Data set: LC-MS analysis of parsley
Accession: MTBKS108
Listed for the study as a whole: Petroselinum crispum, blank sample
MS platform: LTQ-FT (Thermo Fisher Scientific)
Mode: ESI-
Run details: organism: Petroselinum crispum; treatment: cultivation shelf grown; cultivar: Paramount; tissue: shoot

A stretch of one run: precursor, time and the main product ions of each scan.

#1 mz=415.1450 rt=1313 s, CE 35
369.1461 999
339.1178 434
355.3531 127
300.0915 89
270.1863 66
356.8413 51
397.3120 50
327.0185 37
305.0992 28

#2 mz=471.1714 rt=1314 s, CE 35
424.9874 999
387.1266 724
339.1468 195
385.1076 150
341.1507 121
337.0547 72
395.1698 65
367.9687 39
426.3305 33
322.9700 25

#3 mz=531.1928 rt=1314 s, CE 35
513.1056 999
191.0825 848
485.2272 639
487.0544 628
443.3541 443
197.1396 208
468.0865 176
400.9321 91
368.4191 87
253.2654 73
395.4321 46

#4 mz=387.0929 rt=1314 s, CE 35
341.2132 999
340.2649 375
339.2188 86
225.1035 52
153.0240 44
267.0945 22
197.0245 21

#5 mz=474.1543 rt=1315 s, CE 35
456.2353 999
428.1454 562
282.1939 501
386.0200 310
368.1705 247
439.3839 229
204.1776 220
455.1817 216
390.1812 207
338.0120 93
323.2056 93
414.4840 70
452.3099 65
269.2118 56
458.1885 45
454.1728 33

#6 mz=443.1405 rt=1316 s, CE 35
397.2445 999
339.3180 839
424.9400 311
339.9583 251
268.9278 184
399.3843 183
353.1198 182
281.2393 178
351.0557 149
382.1521 129
343.2133 116
295.1245 116
381.3093 99
366.9845 96
307.3146 92
207.0396 87
378.9422 75

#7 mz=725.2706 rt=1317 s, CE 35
698.0031 999
384.3222 951
386.0464 633
705.2369 612
665.7249 566
289.1962 489
385.0640 475
681.1814 427
475.1663 375
594.5851 317
547.9623 291
341.8165 220
518.3649 168
593.7247 168

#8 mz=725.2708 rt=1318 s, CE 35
705.4415 999
383.1741 941
592.5710 585
704.2716 511
568.2580 410
275.2093 294
680.8334 293
706.3215 189
477.8666 101
635.2296 70

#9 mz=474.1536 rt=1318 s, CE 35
456.4372 999
428.3286 622
454.1348 464
340.9399 212
367.9625 207
245.9566 175
208.8621 148
384.4271 148
410.9581 138
414.0235 133
386.3401 114
388.2343 113
381.1296 105
383.3033 101
243.0823 99
427.0462 97
223.0489 78
387.2328 72
404.2948 55
430.2576 36

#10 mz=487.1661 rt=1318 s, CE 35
471.2716 999
146.9046 935
442.9831 758
399.1349 458
279.2304 446
257.2755 300
373.1123 291
254.0035 187
173.0897 177
333.0753 164
318.7463 140
377.2812 133
358.1810 103
274.1172 99
393.3938 70
343.1440 69
341.2983 50

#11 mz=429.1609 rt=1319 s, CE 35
383.1336 999
339.2376 969
297.1485 80
341.3197 77
367.0662 29
411.2248 29
385.4621 22

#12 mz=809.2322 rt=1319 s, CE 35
677.3766 999
710.3091 693
491.6564 204
765.6804 98
